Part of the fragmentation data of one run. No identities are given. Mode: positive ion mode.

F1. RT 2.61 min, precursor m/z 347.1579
86.101 / 0.09
137.061 / 0.14
147.119 / 0.09
157.114 / 0.09
163.090 / 0.07
186.041 / 0.08
187.022 / 0.07
192.894 / 0.09
193.040 / 0.08
194.117 / 0.06
195.078 / 0.07
204.064 / 0.21
209.094 / 0.07
222.082 / 0.06
223.063 / 0.06
233.146 / 0.11
247.935 / 0.11
256.058 / 0.09
273.086 / 0.06
288.923 / 0.06
303.025 / 0.07
311.090 / 0.17
314.968 / 0.12
326.037 / 0.06
338.932 / 0.07
339.666 / 0.07
345.145 / 0.09
347.160 / 1.00

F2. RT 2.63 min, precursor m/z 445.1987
163.038 / 0.09
171.079 / 0.08
177.024 / 0.10
179.078 / 0.08
232.065 / 0.09
235.063 / 0.08
238.040 / 0.14
241.085 / 0.08
256.055 / 0.10
264.014 / 0.08
271.103 / 0.09
297.079 / 0.17
298.089 / 0.08
299.083 / 0.09
313.111 / 0.13
314.077 / 0.10
340.093 / 0.10
357.098 / 0.48
358.064 / 0.09
358.105 / 0.12
359.110 / 0.08
363.097 / 0.08
366.171 / 0.08
381.136 / 0.08
415.911 / 0.10
428.169 / 0.28
430.181 / 0.13
445.200 / 1.00

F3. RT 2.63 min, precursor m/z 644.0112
182.041 / 0.04
182.082 / 0.05
256.051 / 0.08
276.052 / 0.03
286.005 / 0.04
287.940 / 0.03
300.066 / 0.03
335.159 / 0.03
363.001 / 0.04
363.115 / 0.03
366.902 / 0.03
391.987 / 0.03
418.902 / 0.03
436.149 / 0.03
455.995 / 0.03
457.473 / 0.04
463.111 / 0.03
472.694 / 0.03
483.187 / 0.03
510.019 / 0.03
562.140 / 0.03
582.012 / 0.05
591.690 / 0.03
602.026 / 0.05
619.627 / 0.03
622.018 / 0.04
641.009 / 0.14
644.013 / 1.00

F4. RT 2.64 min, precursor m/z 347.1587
86.096 / 0.11
114.053 / 0.06
121.061 / 0.04
123.044 / 0.09
133.052 / 0.05
143.081 / 0.05
148.064 / 0.06
160.086 / 0.05
165.125 / 0.06
183.093 / 0.05
185.025 / 0.05
201.130 / 0.04
204.061 / 0.07
228.135 / 0.04
244.998 / 0.06
263.038 / 0.04
277.018 / 0.05
286.070 / 0.05
290.964 / 0.04
312.093 / 0.06
314.985 / 0.05
326.011 / 0.05
329.104 / 0.10
332.198 / 0.06
341.124 / 0.06
344.996 / 0.07
345.129 / 0.05
347.160 / 1.00

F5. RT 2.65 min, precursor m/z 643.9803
241.086 / 0.24
251.099 / 0.28
256.021 / 0.28
290.977 / 0.25
313.009 / 0.26
333.090 / 0.36
336.995 / 0.39
347.142 / 0.25
363.216 / 0.27
369.202 / 0.26
391.074 / 0.25
406.653 / 0.31
426.146 / 0.27
427.003 / 0.23
445.058 / 0.26
456.005 / 0.23
484.201 / 0.31
489.080 / 0.37
537.031 / 0.24
554.457 / 0.33
567.779 / 0.32
584.118 / 0.29
602.021 / 0.75
641.005 / 1.00
641.212 / 0.31
641.495 / 0.27
642.306 / 0.23
642.349 / 0.43

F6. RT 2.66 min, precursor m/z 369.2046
95.085 / 0.09
113.099 / 0.14
120.085 / 0.21
126.094 / 0.09
131.999 / 0.09
142.025 / 0.15
150.055 / 0.12
166.088 / 0.21
189.148 / 0.09
208.096 / 0.74
209.094 / 0.09
212.113 / 0.12
225.091 / 0.09
226.108 / 1.00
227.104 / 0.10
239.022 / 0.10
247.083 / 0.21
247.933 / 0.23
287.160 / 0.10
289.131 / 0.12
327.139 / 0.09
338.001 / 0.11
340.942 / 0.10
348.000 / 0.11
349.007 / 0.10
351.973 / 0.12
360.008 / 0.10
360.072 / 0.15

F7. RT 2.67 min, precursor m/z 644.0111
116.091 / 0.05
147.089 / 0.04
161.056 / 0.05
212.906 / 0.06
212.926 / 0.04
227.930 / 0.05
295.901 / 0.05
302.119 / 0.05
316.943 / 0.05
351.045 / 0.06
387.205 / 0.08
440.027 / 0.05
441.934 / 0.05
463.211 / 0.05
464.352 / 0.04
478.654 / 0.06
483.081 / 0.05
498.586 / 0.06
519.957 / 0.06
585.190 / 0.05
599.962 / 0.06
602.043 / 0.06
625.339 / 0.06
637.998 / 0.07
641.004 / 0.19
641.506 / 0.05
642.311 / 0.06
644.014 / 1.00

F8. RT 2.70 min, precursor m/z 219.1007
83.018 / 0.11
113.064 / 0.10
124.076 / 0.06
125.071 / 0.07
126.083 / 0.05
139.025 / 0.07
145.961 / 0.08
150.102 / 0.06
152.053 / 0.05
156.103 / 0.05
167.990 / 0.08
169.019 / 0.07
173.130 / 0.07
173.970 / 0.04
174.015 / 0.06
177.056 / 0.05
179.107 / 0.07
187.028 / 0.05
187.048 / 0.08
189.077 / 0.05
192.995 / 0.07
193.017 / 0.05
195.054 / 0.12
195.133 / 0.30
201.100 / 0.07
215.027 / 0.09
215.051 / 0.06
219.099 / 1.00

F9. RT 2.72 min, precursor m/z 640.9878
115.084 / 0.20
227.961 / 0.20
239.093 / 0.20
273.942 / 0.20
281.177 / 0.22
300.011 / 0.20
306.998 / 0.23
343.158 / 0.19
364.962 / 0.23
371.046 / 0.23
383.030 / 0.20
393.980 / 0.40
397.034 / 0.24
459.053 / 0.19
459.121 / 0.24
468.232 / 0.24
469.027 / 0.20
480.762 / 0.20
518.005 / 0.30
547.508 / 0.27
586.584 / 0.21
602.024 / 0.49
606.283 / 0.20
622.022 / 0.23
622.091 / 0.28
628.752 / 0.23
639.288 / 0.28
640.993 / 1.00

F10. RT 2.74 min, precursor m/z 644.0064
204.086 / 0.04
269.088 / 0.04
289.909 / 0.04
303.137 / 0.04
313.947 / 0.04
321.918 / 0.04
331.960 / 0.04
333.015 / 0.05
339.258 / 0.06
377.010 / 0.04
393.967 / 0.04
402.161 / 0.03
442.123 / 0.04
451.065 / 0.04
455.951 / 0.04
457.286 / 0.05
461.083 / 0.04
467.000 / 0.04
490.466 / 0.04
509.917 / 0.05
520.017 / 0.05
539.048 / 0.04
602.016 / 0.09
603.025 / 0.05
622.028 / 0.05
640.996 / 0.18
641.500 / 0.07
644.011 / 1.00

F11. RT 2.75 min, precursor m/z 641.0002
167.038 / 0.19
186.094 / 0.22
196.131 / 0.19
197.104 / 0.20
207.053 / 0.21
247.928 / 0.20
261.047 / 0.40
286.992 / 0.22
310.086 / 0.22
325.128 / 0.29
337.195 / 0.27
345.022 / 0.20
438.229 / 0.22
490.216 / 0.26
491.928 / 0.21
508.057 / 0.25
521.999 / 0.33
536.847 / 0.20
537.473 / 0.22
552.123 / 0.37
556.508 / 0.21
598.012 / 0.22
602.026 / 0.67
603.019 / 0.36
622.021 / 0.29
633.273 / 0.21
638.266 / 0.21
641.009 / 1.00

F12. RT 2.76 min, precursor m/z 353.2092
83.085 / 0.06
89.968 / 0.06
126.092 / 0.13
133.068 / 0.06
136.079 / 0.16
164.072 / 0.35
165.076 / 0.06
188.130 / 0.06
195.097 / 0.09
210.112 / 1.00
211.117 / 0.22
215.055 / 0.07
230.946 / 0.06
232.931 / 0.09
237.118 / 0.07
239.088 / 0.08
245.941 / 0.07
253.124 / 0.07
280.022 / 0.08
300.107 / 0.07
315.158 / 0.06
328.757 / 0.07
335.075 / 0.06
338.223 / 0.09
338.942 / 0.06
344.211 / 0.08
348.702 / 0.08
353.209 / 0.18

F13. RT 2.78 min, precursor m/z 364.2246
111.066 / 0.09
171.035 / 0.09
173.137 / 0.13
197.093 / 0.10
207.043 / 0.11
211.064 / 0.09
217.108 / 0.12
230.089 / 0.08
239.117 / 0.12
239.143 / 0.11
243.142 / 0.07
245.108 / 0.10
281.088 / 0.09
282.963 / 0.11
285.118 / 0.10
294.180 / 0.17
319.088 / 0.08
321.071 / 0.09
322.008 / 0.07
323.883 / 0.10
324.113 / 0.08
331.081 / 0.15
332.666 / 0.14
339.179 / 0.11
350.034 / 0.10
354.061 / 0.11
355.197 / 0.08
364.222 / 1.00

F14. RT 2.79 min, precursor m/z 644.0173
161.066 / 0.04
181.096 / 0.03
182.086 / 0.03
222.092 / 0.03
226.111 / 0.03
272.897 / 0.03
307.085 / 0.03
351.961 / 0.03
419.149 / 0.03
462.132 / 0.04
477.708 / 0.04
482.658 / 0.04
508.991 / 0.04
532.016 / 0.03
537.553 / 0.03
552.144 / 0.05
562.042 / 0.05
571.520 / 0.04
580.003 / 0.03
582.015 / 0.03
584.023 / 0.03
602.020 / 0.06
603.001 / 0.05
610.446 / 0.03
641.006 / 0.15
641.504 / 0.12
642.363 / 0.03
644.013 / 1.00

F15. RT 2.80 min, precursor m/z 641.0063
133.049 / 0.12
180.192 / 0.14
195.029 / 0.15
211.113 / 0.14
240.136 / 0.17
276.173 / 0.16
335.229 / 0.12
337.055 / 0.12
397.977 / 0.12
436.972 / 0.22
443.101 / 0.15
448.173 / 0.15
470.471 / 0.16
475.256 / 0.15
539.990 / 0.12
552.245 / 0.15
555.240 / 0.14
557.934 / 0.14
575.271 / 0.14
582.016 / 0.18
587.016 / 0.15
596.070 / 0.12
602.014 / 0.55
603.016 / 0.31
606.236 / 0.17
608.303 / 0.16
639.281 / 0.20
641.008 / 1.00

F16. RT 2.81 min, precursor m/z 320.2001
96.043 / 0.10
97.992 / 0.09
111.117 / 0.10
151.064 / 0.08
159.088 / 0.08
160.080 / 0.10
173.089 / 0.09
178.103 / 0.10
195.113 / 0.78
196.123 / 0.09
201.070 / 0.10
207.126 / 0.09
240.949 / 0.09
249.190 / 0.13
256.920 / 0.09
257.055 / 0.10
257.119 / 0.09
257.151 / 0.09
273.054 / 0.10
278.089 / 0.10
278.954 / 0.09
292.934 / 0.09
297.073 / 0.12
303.194 / 0.08
304.032 / 0.11
305.153 / 0.09
316.063 / 0.10
320.197 / 1.00

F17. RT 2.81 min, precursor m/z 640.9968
130.061 / 0.29
149.016 / 0.29
271.965 / 0.31
275.069 / 0.30
312.098 / 0.29
322.009 / 0.29
328.108 / 0.38
357.184 / 0.30
366.141 / 0.31
387.422 / 0.33
401.088 / 0.30
409.018 / 0.30
456.865 / 0.38
458.312 / 0.29
482.351 / 0.29
486.037 / 0.33
499.015 / 0.29
502.266 / 0.35
525.484 / 0.33
542.001 / 0.36
556.019 / 0.29
588.569 / 0.41
602.024 / 0.57
606.488 / 0.28
616.553 / 0.33
638.300 / 0.28
638.889 / 0.36
640.997 / 1.00

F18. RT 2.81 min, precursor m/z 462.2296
89.107 / 0.87
105.032 / 0.34
138.067 / 0.37
150.067 / 0.51
191.069 / 0.53
203.064 / 0.46
212.915 / 0.34
217.072 / 0.33
221.066 / 0.43
253.088 / 0.72
267.104 / 0.33
282.191 / 0.49
285.112 / 1.00
287.961 / 0.34
297.156 / 0.34
299.081 / 0.44
304.869 / 0.37
320.141 / 0.33
327.126 / 0.92
335.719 / 0.47
399.175 / 0.48
401.166 / 0.54
417.173 / 0.38
418.270 / 0.41
428.727 / 0.34
433.280 / 0.35
444.176 / 0.58
454.086 / 0.46

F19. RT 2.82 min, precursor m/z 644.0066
98.060 / 0.09
191.120 / 0.05
247.088 / 0.04
254.915 / 0.05
260.069 / 0.05
292.941 / 0.04
326.191 / 0.06
327.968 / 0.05
338.966 / 0.05
366.268 / 0.06
378.899 / 0.05
397.962 / 0.05
398.241 / 0.05
412.952 / 0.05
444.081 / 0.04
483.792 / 0.06
529.143 / 0.06
532.834 / 0.07
540.070 / 0.05
547.140 / 0.06
601.997 / 0.05
602.035 / 0.09
627.151 / 0.05
639.962 / 0.08
641.002 / 0.15
641.504 / 0.08
641.995 / 0.09
644.009 / 1.00

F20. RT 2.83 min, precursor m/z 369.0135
93.070 / 0.45
154.130 / 0.46
156.102 / 0.59
161.070 / 0.80
162.098 / 0.48
167.088 / 0.68
179.103 / 0.50
198.102 / 0.84
216.979 / 0.57
237.144 / 0.50
247.935 / 0.66
255.143 / 0.61
295.155 / 0.61
299.921 / 0.46
300.948 / 0.52
308.997 / 0.75
321.042 / 0.57
325.126 / 0.46
327.011 / 0.79
336.167 / 0.57
348.001 / 0.55
349.012 / 1.00
351.010 / 1.00
355.046 / 0.59
358.015 / 0.48
360.195 / 0.88
362.930 / 0.48
367.087 / 0.54

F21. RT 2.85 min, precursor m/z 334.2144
108.084 / 0.14
120.078 / 0.08
138.083 / 0.08
145.065 / 0.07
149.058 / 0.19
150.094 / 0.07
151.118 / 0.08
155.106 / 0.08
166.080 / 0.25
168.102 / 0.29
171.120 / 0.12
191.121 / 0.20
198.012 / 0.08
199.078 / 0.13
203.103 / 0.08
208.119 / 0.11
208.146 / 0.08
209.131 / 0.43
210.134 / 0.09
211.994 / 0.10
223.079 / 0.10
227.074 / 0.07
240.893 / 0.08
274.103 / 0.07
280.268 / 0.08
316.286 / 0.08
317.123 / 0.07
334.216 / 1.00

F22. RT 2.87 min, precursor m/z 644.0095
115.075 / 0.04
179.021 / 0.04
185.137 / 0.05
196.098 / 0.03
201.054 / 0.05
205.047 / 0.04
218.093 / 0.03
250.976 / 0.05
259.050 / 0.03
289.948 / 0.03
320.143 / 0.03
331.168 / 0.05
354.070 / 0.04
381.133 / 0.06
410.158 / 0.03
448.118 / 0.03
475.915 / 0.04
505.067 / 0.03
507.163 / 0.03
557.167 / 0.03
562.021 / 0.05
602.019 / 0.11
624.268 / 0.03
630.129 / 0.05
630.276 / 0.03
641.002 / 0.13
641.988 / 0.04
644.013 / 1.00

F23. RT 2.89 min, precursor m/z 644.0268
126.095 / 0.80
127.041 / 0.60
152.060 / 0.78
174.022 / 0.52
265.083 / 0.66
266.045 / 0.64
309.251 / 0.64
318.087 / 0.96
323.056 / 0.58
329.102 / 0.78
332.187 / 0.66
347.159 / 0.72
369.934 / 0.56
387.025 / 0.64
396.120 / 0.52
402.039 / 0.52
417.979 / 0.54
419.057 / 0.58
430.117 / 0.72
445.087 / 0.58
463.078 / 0.52
537.683 / 0.54
597.261 / 0.92
602.031 / 1.00
623.154 / 0.54
640.995 / 0.64
641.840 / 0.80
642.147 / 0.60

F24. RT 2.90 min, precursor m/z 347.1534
77.037 / 0.05
126.092 / 0.08
128.110 / 0.05
146.072 / 0.05
182.083 / 0.07
192.035 / 0.06
195.936 / 0.07
203.064 / 0.05
204.064 / 0.14
210.043 / 0.09
229.097 / 0.06
237.092 / 0.08
240.010 / 0.05
241.048 / 0.05
249.079 / 0.05
255.097 / 0.05
257.995 / 0.07
265.043 / 0.05
274.188 / 0.05
290.118 / 0.05
293.108 / 0.07
302.114 / 0.08
309.956 / 0.05
311.102 / 0.11
320.686 / 0.06
329.115 / 0.10
345.182 / 0.07
347.156 / 1.00

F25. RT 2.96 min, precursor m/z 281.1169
85.102 / 0.53
107.040 / 0.75
125.094 / 0.42
127.035 / 0.36
127.101 / 0.59
132.057 / 0.66
145.096 / 0.44
161.061 / 1.00
162.064 / 0.47
165.074 / 0.44
168.991 / 0.36
171.080 / 0.39
181.010 / 0.39
187.005 / 0.39
187.085 / 0.63
194.057 / 0.37
198.103 / 0.51
205.067 / 0.39
222.102 / 0.54
229.028 / 0.54
235.113 / 0.39
235.898 / 0.37
236.080 / 0.37
239.104 / 0.63
263.077 / 0.42
263.102 / 1.00
269.028 / 0.51
279.115 / 0.49

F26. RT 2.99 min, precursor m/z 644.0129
110.071 / 0.06
156.952 / 0.06
161.000 / 0.06
228.969 / 0.04
229.071 / 0.05
229.100 / 0.06
283.083 / 0.06
289.938 / 0.04
302.134 / 0.05
331.161 / 0.08
343.065 / 0.05
344.082 / 0.06
349.970 / 0.04
413.126 / 0.05
468.188 / 0.05
490.217 / 0.05
522.107 / 0.04
547.908 / 0.05
554.087 / 0.05
590.920 / 0.05
602.013 / 0.07
607.073 / 0.06
615.775 / 0.06
637.974 / 0.05
640.988 / 0.05
641.023 / 0.05
642.416 / 0.06
644.012 / 1.00

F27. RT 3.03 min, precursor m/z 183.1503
85.067 / 0.08
95.086 / 0.04
97.977 / 0.07
99.058 / 0.05
101.952 / 0.11
113.963 / 0.06
115.978 / 0.06
126.093 / 0.05
126.985 / 0.06
127.012 / 0.05
131.973 / 0.05
137.084 / 0.10
141.965 / 0.06
149.007 / 0.07
156.139 / 1.00
157.140 / 0.17
159.968 / 0.19
160.972 / 0.06
161.099 / 0.10
177.978 / 0.06
178.975 / 0.07
183.152 / 0.56

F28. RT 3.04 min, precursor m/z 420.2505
150.092 / 0.14
165.014 / 0.05
168.105 / 0.09
193.129 / 0.05
194.109 / 0.05
195.001 / 0.05
233.114 / 0.06
235.098 / 0.05
259.111 / 0.05
259.143 / 0.05
277.157 / 0.05
286.806 / 0.08
293.186 / 0.05
295.165 / 0.16
305.108 / 0.05
307.000 / 0.05
328.380 / 0.05
331.222 / 0.09
339.220 / 0.05
342.990 / 0.06
374.937 / 0.06
384.128 / 0.05
386.110 / 0.05
392.455 / 0.05
408.083 / 0.06
418.245 / 0.06
418.289 / 0.06
420.249 / 1.00

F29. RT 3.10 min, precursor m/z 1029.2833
325.077 / 0.06
343.085 / 0.17
344.092 / 0.04
369.065 / 0.28
370.070 / 0.04
387.077 / 1.00
388.078 / 0.20
389.087 / 0.03
405.088 / 0.06
699.097 / 0.05
699.175 / 0.87
700.179 / 0.39
701.184 / 0.11

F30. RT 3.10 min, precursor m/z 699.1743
249.046 / 0.04
267.055 / 0.06
281.090 / 0.04
325.077 / 0.14
341.070 / 0.05
343.087 / 0.24
361.094 / 0.03
369.066 / 0.19
369.203 / 0.06
370.072 / 0.04
387.076 / 1.00
388.076 / 0.16
405.085 / 0.08
699.173 / 0.41

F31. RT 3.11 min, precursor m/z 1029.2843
325.080 / 0.07
343.088 / 0.14
344.090 / 0.04
361.102 / 0.03
369.069 / 0.16
375.084 / 0.04
387.077 / 1.00
388.077 / 0.18
405.089 / 0.05
699.175 / 0.92
700.179 / 0.38
701.179 / 0.12
702.182 / 0.03
1029.276 / 0.03

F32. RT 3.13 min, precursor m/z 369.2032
126.091 / 0.11
138.055 / 0.11
139.064 / 0.06
152.071 / 0.05
153.052 / 0.07
166.088 / 0.33
167.090 / 0.06
181.050 / 0.25
182.057 / 0.06
199.061 / 0.08
208.097 / 0.90
209.102 / 0.08
210.108 / 0.11
226.109 / 1.00
226.149 / 0.05
227.101 / 0.17
244.122 / 0.40
300.097 / 0.06
305.032 / 0.07
313.103 / 0.07
331.184 / 0.05
334.084 / 0.05
339.009 / 0.09
341.074 / 0.05
343.083 / 0.26
348.012 / 0.06
348.693 / 0.06
349.011 / 0.08

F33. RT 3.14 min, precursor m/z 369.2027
164.070 / 0.03
166.087 / 0.10
167.071 / 0.04
180.102 / 0.04
181.048 / 0.04
208.098 / 0.40
209.083 / 0.05
209.103 / 0.09
226.066 / 0.04
226.108 / 1.00
227.113 / 0.20
244.123 / 0.13
309.994 / 0.04
334.170 / 0.04
349.212 / 0.03
351.189 / 0.04
352.173 / 0.03
369.202 / 0.10

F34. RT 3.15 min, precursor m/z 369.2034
138.054 / 0.08
152.066 / 0.03
166.086 / 0.21
180.068 / 0.03
180.101 / 0.04
208.098 / 0.53
209.101 / 0.06
226.108 / 1.00
227.113 / 0.08
228.111 / 0.04
349.007 / 0.05
358.012 / 0.06

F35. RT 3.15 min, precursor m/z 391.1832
127.099 / 0.07
128.044 / 0.10
149.070 / 0.08
160.927 / 0.06
207.048 / 0.35
208.048 / 0.05
221.031 / 0.07
236.105 / 0.07
241.034 / 0.05
246.928 / 0.07
258.967 / 0.07
269.101 / 0.07
274.156 / 0.08
277.007 / 0.08
285.110 / 0.15
292.984 / 0.06
296.196 / 0.07
302.997 / 0.05
306.091 / 0.07
321.104 / 0.06
327.956 / 0.06
348.005 / 0.05
369.014 / 0.08
371.155 / 0.06
373.964 / 0.06
382.053 / 0.07
389.260 / 0.08
391.181 / 1.00

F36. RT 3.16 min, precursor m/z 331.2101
107.050 / 0.11
123.043 / 0.06
145.064 / 0.11
149.059 / 0.17
173.060 / 0.06
185.170 / 0.06
210.062 / 0.09
221.096 / 0.09
222.102 / 0.06
225.091 / 0.27
226.096 / 0.07
235.077 / 0.08
249.091 / 0.14
253.084 / 0.08
267.061 / 0.09
267.107 / 0.48
267.146 / 0.08
268.101 / 0.07
271.091 / 0.12
277.090 / 0.09
290.087 / 0.07
295.096 / 1.00
296.096 / 0.20
297.104 / 0.13
314.287 / 0.06
326.138 / 0.06
329.192 / 0.09
331.209 / 0.82

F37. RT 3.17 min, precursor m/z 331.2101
86.087 / 0.08
133.078 / 0.06
149.062 / 0.23
178.079 / 0.06
179.083 / 0.05
197.092 / 0.08
210.045 / 0.06
210.067 / 0.13
222.062 / 0.06
225.059 / 0.05
225.093 / 0.12
239.105 / 0.08
241.057 / 0.05
244.112 / 0.06
246.958 / 0.06
249.092 / 0.20
250.091 / 0.08
254.021 / 0.08
266.895 / 0.08
267.101 / 0.34
268.108 / 0.20
269.136 / 0.08
278.100 / 0.06
295.059 / 0.06
295.098 / 0.58
313.108 / 0.08
315.119 / 0.06
331.212 / 1.00

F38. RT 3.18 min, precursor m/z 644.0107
133.835 / 0.03
142.089 / 0.04
142.944 / 0.03
178.093 / 0.03
206.091 / 0.03
220.098 / 0.03
239.039 / 0.03
264.977 / 0.03
269.064 / 0.03
304.162 / 0.03
320.035 / 0.03
331.071 / 0.03
373.958 / 0.04
477.225 / 0.03
536.324 / 0.03
542.000 / 0.05
566.474 / 0.03
577.112 / 0.03
578.758 / 0.03
584.574 / 0.03
597.605 / 0.03
598.273 / 0.03
602.022 / 0.05
603.042 / 0.04
622.012 / 0.03
641.001 / 0.16
642.022 / 0.06
644.014 / 1.00

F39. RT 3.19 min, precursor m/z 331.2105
123.097 / 0.07
140.066 / 0.08
151.114 / 0.09
165.094 / 0.07
166.069 / 0.07
178.083 / 0.07
179.086 / 0.11
181.121 / 0.07
191.114 / 0.07
207.085 / 0.15
210.074 / 0.07
216.109 / 0.08
225.090 / 0.15
225.133 / 0.08
229.030 / 0.07
239.161 / 0.07
249.091 / 0.11
258.115 / 0.08
259.978 / 0.08
267.104 / 0.35
271.085 / 0.09
295.018 / 0.07
295.040 / 0.07
295.091 / 0.20
296.101 / 0.12
303.032 / 0.07
313.105 / 0.12
331.213 / 1.00

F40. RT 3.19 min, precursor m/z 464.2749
83.088 / 0.10
84.082 / 0.11
116.073 / 0.12
129.069 / 0.11
166.096 / 0.11
212.045 / 0.10
243.150 / 0.10
244.192 / 0.10
267.103 / 0.12
283.205 / 0.12
285.112 / 0.11
289.037 / 0.11
293.151 / 0.20
294.160 / 0.53
295.160 / 0.21
339.106 / 0.12
377.121 / 0.16
396.968 / 0.12
403.103 / 0.10
411.087 / 0.14
415.994 / 0.10
418.230 / 0.26
419.231 / 0.13
422.120 / 0.19
422.208 / 0.11
428.119 / 0.10
462.256 / 0.13
464.275 / 1.00

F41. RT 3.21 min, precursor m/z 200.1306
79.052 / 0.08
83.052 / 0.13
83.086 / 0.23
104.062 / 0.11
117.953 / 0.08
125.002 / 0.07
126.091 / 0.75
127.087 / 0.05
130.061 / 0.06
135.115 / 0.09
135.970 / 0.07
155.971 / 0.07
156.006 / 0.11
172.096 / 0.07
176.978 / 0.12
188.959 / 0.08
195.028 / 0.06
195.995 / 0.09
200.132 / 1.00

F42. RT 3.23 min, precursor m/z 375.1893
86.036 / 0.09
101.003 / 0.07
110.060 / 0.07
126.064 / 0.07
140.973 / 0.10
159.080 / 0.07
164.074 / 0.17
164.111 / 0.09
176.043 / 0.10
185.135 / 0.08
191.029 / 0.07
191.064 / 0.21
192.062 / 0.07
205.012 / 0.07
258.078 / 0.07
285.088 / 0.08
290.965 / 0.08
295.190 / 0.07
304.088 / 0.07
314.156 / 0.08
331.217 / 0.07
340.003 / 0.10
345.114 / 0.12
354.934 / 0.08
357.041 / 0.09
366.077 / 0.10
373.049 / 0.12
375.189 / 1.00

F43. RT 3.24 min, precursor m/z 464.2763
128.071 / 0.13
159.902 / 0.10
166.085 / 0.18
174.056 / 0.09
193.099 / 0.15
203.127 / 0.12
222.026 / 0.17
236.043 / 0.09
238.098 / 0.09
251.128 / 0.09
253.081 / 0.10
282.895 / 0.10
292.158 / 0.09
293.151 / 0.13
294.158 / 0.62
295.159 / 0.18
320.129 / 0.12
337.199 / 0.09
339.102 / 0.09
344.187 / 0.14
364.102 / 0.09
369.062 / 0.10
395.059 / 0.12
418.239 / 0.34
419.230 / 0.10
445.894 / 0.12
453.147 / 0.09
464.275 / 1.00

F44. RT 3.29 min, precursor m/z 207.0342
102.942 / 0.19
105.036 / 0.24
139.052 / 0.28
146.105 / 0.20
149.065 / 0.25
165.112 / 0.19
166.113 / 0.32
170.050 / 0.26
178.998 / 0.21
185.009 / 0.29
189.027 / 0.33
194.043 / 0.64
196.047 / 0.22
199.070 / 0.18
207.032 / 1.00

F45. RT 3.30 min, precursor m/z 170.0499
91.038 / 0.06
91.053 / 0.16
103.058 / 0.09
105.008 / 0.03
105.069 / 1.00
111.082 / 0.05
117.001 / 0.04
119.051 / 0.08
121.001 / 0.04
133.065 / 0.27
136.046 / 0.07
151.008 / 0.04
170.051 / 0.34

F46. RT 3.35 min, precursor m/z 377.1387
204.062 / 0.21
206.049 / 0.04
207.034 / 0.03
227.132 / 0.03
240.051 / 0.03
245.134 / 0.03
252.114 / 0.04
269.143 / 0.04
270.068 / 0.04
306.082 / 0.03
313.113 / 0.06
331.217 / 0.05
353.025 / 0.04
357.249 / 0.03
360.972 / 0.06
361.243 / 0.03
375.190 / 1.00

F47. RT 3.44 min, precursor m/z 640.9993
181.100 / 0.28
185.119 / 0.24
194.122 / 0.28
201.053 / 0.24
248.997 / 0.21
265.952 / 0.22
279.082 / 0.26
291.178 / 0.24
302.034 / 0.23
342.095 / 0.23
345.183 / 0.34
398.074 / 0.22
437.507 / 0.25
438.156 / 0.21
484.252 / 0.99
486.263 / 0.22
494.240 / 0.23
498.207 / 0.24
498.263 / 0.24
499.935 / 0.30
520.016 / 0.29
561.019 / 0.24
602.029 / 0.35
633.262 / 0.26
634.035 / 0.24
638.269 / 0.24
639.333 / 1.00
640.998 / 0.94

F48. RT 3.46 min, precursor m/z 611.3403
180.099 / 0.04
231.115 / 0.08
247.106 / 0.04
285.165 / 0.11
286.152 / 0.05
289.157 / 0.07
301.155 / 0.08
329.155 / 0.04
331.166 / 0.06
343.168 / 0.10
344.175 / 0.25
345.172 / 0.07
369.169 / 0.04
405.032 / 0.04
452.090 / 0.04
468.252 / 0.53
468.321 / 0.04
469.252 / 0.15
470.262 / 0.07
534.857 / 0.05
546.065 / 0.04
592.313 / 0.05
593.335 / 0.37
594.336 / 0.18
595.337 / 0.07
608.047 / 0.05
609.328 / 0.08
611.339 / 1.00

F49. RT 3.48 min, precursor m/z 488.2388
128.033 / 0.09
151.080 / 0.12
177.167 / 0.09
222.180 / 0.14
233.913 / 0.08
241.121 / 0.09
251.039 / 0.07
258.091 / 0.08
267.922 / 0.08
268.092 / 0.09
299.143 / 0.07
310.171 / 0.08
317.160 / 0.09
327.131 / 0.18
342.409 / 0.07
345.077 / 0.13
345.107 / 0.08
345.148 / 1.00
346.144 / 0.10
361.170 / 0.09
363.130 / 0.08
416.067 / 0.09
433.680 / 0.08
441.035 / 0.13
445.177 / 0.08
470.211 / 0.12
486.221 / 0.11
488.236 / 0.32

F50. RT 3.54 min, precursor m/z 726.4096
180.101 / 0.37
222.104 / 0.11
224.091 / 0.21
234.158 / 0.12
239.159 / 0.12
249.138 / 0.15
253.131 / 0.11
291.147 / 0.15
292.121 / 0.64
293.122 / 0.23
305.108 / 0.12
318.955 / 0.11
399.187 / 0.13
434.229 / 0.57
435.240 / 0.38
491.925 / 0.12
533.049 / 0.16
566.278 / 0.13
584.311 / 0.15
595.345 / 0.42
596.350 / 0.18
622.027 / 0.14
635.945 / 0.11
652.141 / 0.14
697.701 / 0.11
708.395 / 0.15
724.377 / 0.13
726.406 / 1.00

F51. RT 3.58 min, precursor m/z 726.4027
104.072 / 0.11
130.088 / 0.12
162.085 / 0.11
180.102 / 0.16
182.118 / 0.18
186.112 / 0.13
208.098 / 0.13
224.092 / 0.12
231.119 / 0.11
233.126 / 0.17
234.131 / 0.11
254.938 / 0.11
276.134 / 0.12
292.112 / 0.24
307.171 / 0.11
307.198 / 0.14
331.169 / 0.15
343.160 / 0.19
398.229 / 0.14
430.104 / 0.11
585.306 / 0.11
595.352 / 0.46
596.367 / 0.12
643.105 / 0.12
709.383 / 0.26
710.391 / 0.14
723.356 / 0.16
726.409 / 1.00

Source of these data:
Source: Homo sapiens
MS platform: impact
Study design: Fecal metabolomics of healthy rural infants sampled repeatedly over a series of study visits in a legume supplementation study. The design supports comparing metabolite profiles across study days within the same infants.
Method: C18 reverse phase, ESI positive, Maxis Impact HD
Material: feces
Extract: ethanol-water (9:1)
Time: day 0
Clinical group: healthy
Dataset: Malawi Legume Study
MassIVE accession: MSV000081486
